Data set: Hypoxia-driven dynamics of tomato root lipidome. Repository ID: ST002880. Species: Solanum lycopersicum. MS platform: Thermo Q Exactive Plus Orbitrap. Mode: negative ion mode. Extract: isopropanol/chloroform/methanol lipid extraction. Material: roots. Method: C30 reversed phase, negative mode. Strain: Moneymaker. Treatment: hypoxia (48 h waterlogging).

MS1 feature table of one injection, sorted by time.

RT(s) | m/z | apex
74 | 305.970 | 1.9e5
74 | 174.828 | 1.7e5
74 | 215.165 | 1.7e5
74 | 319.132 | 1.5e5
74 | 437.281 | 1.5e5
74 | 207.836 | 1.5e5
74 | 205.839 | 1.4e5
74 | 137.891 | 1.4e5
74 | 339.233 | 1.1e5
74 | 463.270 | 9.9e4
74 | 169.863 | 8.1e4
74 | 189.007 | 6.5e4
76 | 278.025 | 5.2e5
76 | 303.973 | 2.4e5
76 | 179.891 | 2.0e5
76 | 293.870 | 1.5e5
76 | 217.081 | 1.5e5
76 | 322.798 | 1.3e5
76 | 173.868 | 1.2e5
76 | 183.897 | 1.2e5
76 | 158.909 | 7.3e4
76 | 251.110 | 6.5e4
77 | 115.915 | 9.4e4
77 | 324.795 | 6.3e4
77 | 141.018 | 6.1e4
77 | 331.829 | 5.9e4
79 | 146.922 | 4.9e5
79 | 193.931 | 1.1e5
79 | 293.140 | 1.1e5
79 | 426.138 | 6.7e4
79 | 312.145 | 5.4e4
81 | 430.164 | 2.9e5
81 | 150.939 | 5.2e4
82 | 334.166 | 2.4e5
82 | 269.176 | 2.4e5
82 | 509.164 | 2.1e5
82 | 555.154 | 1.7e5
82 | 540.118 | 1.3e5
82 | 125.023 | 8.5e4
82 | 541.102 | 6.2e4
84 | 112.980 | 1.1e5
84 | 203.936 | 5.8e4
85 | 293.101 | 1.5e5
85 | 442.180 | 7.4e4
85 | 351.994 | 6.2e4
85 | 200.919 | 5.5e4
87 | 253.181 | 8.4e4
87 | 103.930 | 6.1e4
87 | 313.202 | 6.0e4
87 | 150.001 | 5.1e4
89 | 157.122 | 1.4e5
89 | 178.977 | 1.2e5
89 | 365.073 | 9.4e4
89 | 207.175 | 8.9e4
89 | 405.276 | 6.3e4
90 | 101.940 | 2.3e5
90 | 115.915 | 1.6e5
90 | 395.171 | 1.5e5
90 | 144.928 | 1.1e5
90 | 162.892 | 1.1e5
90 | 350.046 | 8.9e4
90 | 195.924 | 7.0e4
90 | 265.287 | 6.0e4
92 | 239.067 | 1.5e5
92 | 163.896 | 1.1e5
92 | 305.049 | 9.2e4
92 | 144.865 | 9.0e4
92 | 159.938 | 7.0e4
92 | 661.347 | 5.1e4
93 | 115.960 | 1.7e5
93 | 286.052 | 1.0e5
93 | 258.057 | 9.7e4
93 | 116.968 | 7.9e4
93 | 132.972 | 5.4e4
95 | 158.968 | 1.1e5
95 | 267.197 | 1.1e5
95 | 229.181 | 1.0e5
95 | 116.923 | 7.5e4
95 | 320.223 | 6.6e4
95 | 101.023 | 6.5e4
95 | 417.324 | 6.4e4
95 | 161.045 | 6.3e4
95 | 112.003 | 6.0e4
97 | 194.929 | 1.9e5
97 | 396.088 | 6.1e4
98 | 481.202 | 1.2e5
98 | 197.807 | 6.0e4
100 | 130.928 | 4.2e5
100 | 160.934 | 3.2e5
100 | 315.254 | 1.8e5
100 | 144.929 | 9.9e4
100 | 314.861 | 7.9e4
100 | 396.193 | 4.9e4
101 | 180.973 | 3.3e5
101 | 271.065 | 3.0e5
101 | 196.921 | 2.0e5
101 | 206.972 | 1.9e5
101 | 314.968 | 1.4e5
101 | 332.827 | 1.2e5
101 | 215.846 | 1.1e5
101 | 116.968 | 9.8e4
101 | 112.980 | 9.6e4
101 | 171.138 | 6.4e4
103 | 441.177 | 3.2e5
103 | 562.315 | 1.9e5
103 | 115.923 | 1.9e5
103 | 312.971 | 1.5e5
103 | 277.145 | 1.2e5
103 | 249.978 | 1.2e5
103 | 158.981 | 1.1e5
103 | 297.171 | 1.1e5
103 | 159.040 | 1.1e5
103 | 116.931 | 9.1e4
103 | 155.070 | 6.7e4
103 | 224.880 | 5.8e4
103 | 361.213 | 5.1e4
105 | 116.923 | 1.3e5
105 | 158.981 | 1.3e5
105 | 134.926 | 1.2e5
105 | 299.223 | 7.0e4
105 | 279.164 | 5.8e4
105 | 275.169 | 5.6e4
105 | 100.965 | 5.3e4
106 | 316.062 | 1.9e5
106 | 474.263 | 1.9e5
106 | 383.223 | 6.9e4
106 | 247.170 | 6.3e4
106 | 391.125 | 5.8e4
108 | 118.931 | 1.3e5
109 | 221.154 | 5.1e5
109 | 249.150 | 1.1e5
109 | 295.228 | 1.0e5
109 | 132.972 | 6.2e4
109 | 157.983 | 6.2e4
109 | 150.980 | 5.6e4
111 | 441.253 | 2.9e5
111 | 312.172 | 2.2e5
111 | 144.928 | 1.5e5
111 | 144.867 | 1.1e5
111 | 226.978 | 1.0e5
111 | 116.932 | 9.6e4
111 | 159.041 | 7.4e4
111 | 132.927 | 6.4e4
111 | 393.105 | 5.8e4
111 | 200.884 | 4.9e4
112 | 102.931 | 2.2e5
112 | 112.988 | 1.2e5
112 | 156.894 | 1.2e5
112 | 158.910 | 1.2e5
112 | 112.945 | 1.1e5
112 | 380.094 | 1.0e5
112 | 116.886 | 9.4e4
112 | 347.060 | 4.9e4
114 | 130.928 | 4.9e5
114 | 291.160 | 3.8e5
114 | 134.921 | 2.9e5
114 | 160.978 | 2.2e5
114 | 115.915 | 2.1e5
114 | 115.960 | 2.0e5
114 | 158.968 | 1.4e5
114 | 281.176 | 1.0e5
114 | 115.925 | 9.8e4
114 | 158.969 | 9.8e4
114 | 144.959 | 9.3e4
114 | 144.931 | 5.5e4
114 | 316.965 | 5.0e4
116 | 360.974 | 2.5e5
116 | 351.091 | 1.7e5
116 | 151.988 | 1.5e5
116 | 299.150 | 1.5e5
116 | 362.971 | 1.1e5
116 | 112.946 | 8.2e4
116 | 195.930 | 7.1e4
116 | 235.170 | 5.5e4
116 | 218.852 | 4.9e4
117 | 228.994 | 7.7e4
117 | 144.932 | 5.9e4
119 | 358.977 | 2.7e5
119 | 144.917 | 1.4e5
119 | 116.924 | 1.2e5
119 | 481.308 | 6.8e4
120 | 147.920 | 3.9e5
120 | 115.915 | 1.8e5
120 | 243.196 | 9.5e4
120 | 362.068 | 6.2e4
120 | 152.977 | 5.0e4
120 | 355.196 | 4.9e4
122 | 112.980 | 8.8e4
124 | 197.807 | 1.9e5
124 | 195.810 | 1.7e5
124 | 319.817 | 8.5e4
124 | 321.815 | 6.9e4
124 | 112.998 | 6.8e4
124 | 150.888 | 5.6e4
124 | 134.896 | 5.1e4
128 | 150.915 | 5.7e4
130 | 197.807 | 4.1e5
130 | 195.810 | 3.3e5
130 | 163.896 | 3.3e5
130 | 207.836 | 3.1e5
